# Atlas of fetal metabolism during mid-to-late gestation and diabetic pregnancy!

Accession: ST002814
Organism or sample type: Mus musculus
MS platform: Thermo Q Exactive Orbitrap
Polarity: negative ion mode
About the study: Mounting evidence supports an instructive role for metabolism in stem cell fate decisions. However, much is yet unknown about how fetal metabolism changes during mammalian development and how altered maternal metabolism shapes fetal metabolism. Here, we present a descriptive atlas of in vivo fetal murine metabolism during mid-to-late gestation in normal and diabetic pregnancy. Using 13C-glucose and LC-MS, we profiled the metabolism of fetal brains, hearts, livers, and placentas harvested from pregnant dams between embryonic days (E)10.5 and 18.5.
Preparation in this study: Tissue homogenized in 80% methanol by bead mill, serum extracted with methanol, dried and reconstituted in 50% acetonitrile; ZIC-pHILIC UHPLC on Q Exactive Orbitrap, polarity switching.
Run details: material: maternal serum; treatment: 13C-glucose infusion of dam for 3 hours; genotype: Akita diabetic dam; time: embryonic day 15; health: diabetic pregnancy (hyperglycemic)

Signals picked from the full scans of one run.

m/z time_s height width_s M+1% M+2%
155.9685 480 4.6e5 28 - -
635.0986 480 4.2e5 22 112 -
504.1243 480 3.2e5 16 - -
335.0332 480 3.1e5 57 - -
313.0156 480 2.7e5 16 - -
488.1458 480 2.7e5 19 51 -
253.0303 480 1.3e5 28 - -
166.0275 480 1.3e5 19 - -
627.6104 480 8.8e4 19 - -
182.9908 483 1.4e5 13 - -
112.9593 483 9.2e4 95 - -
314.8965 483 8.4e4 16 - -
130.0493 483 7.7e4 28 - -
369.0594 483 7.5e4 22 - -
166.0207 486 4.3e5 28 14 -
160.0598 486 2.1e5 25 - -
252.0171 486 1.1e5 19 - -
222.4828 486 1.0e5 66 - -
133.0318 486 4.7e4 19 - -
142.0492 486 3.5e4 83 - -
140.0701 486 3.0e4 51 - -
159.0282 489 5.1e5 22 - -
286.0014 489 3.2e5 22 - -
341.9972 489 2.0e5 22 - -
327.0667 489 8.0e4 51 - -
149.0341 489 7.9e4 12 - -
177.0390 489 6.0e4 28 - -
184.9326 489 5.3e4 89 - -
649.0918 489 4.8e4 38 - -
103.0133 489 4.4e4 86 - -
157.0489 489 4.2e4 61 - -
356.9906 493 4.9e5 19 11 -
175.9933 493 4.1e5 19 - -
607.1288 493 2.8e5 25 27 -
176.9917 493 2.1e5 19 - -
177.9910 493 1.2e5 22 - -
291.0349 493 8.3e4 19 - -
667.0546 493 6.9e4 12 - -
256.2353 493 6.8e4 86 - -
669.0521 493 5.7e4 16 - -
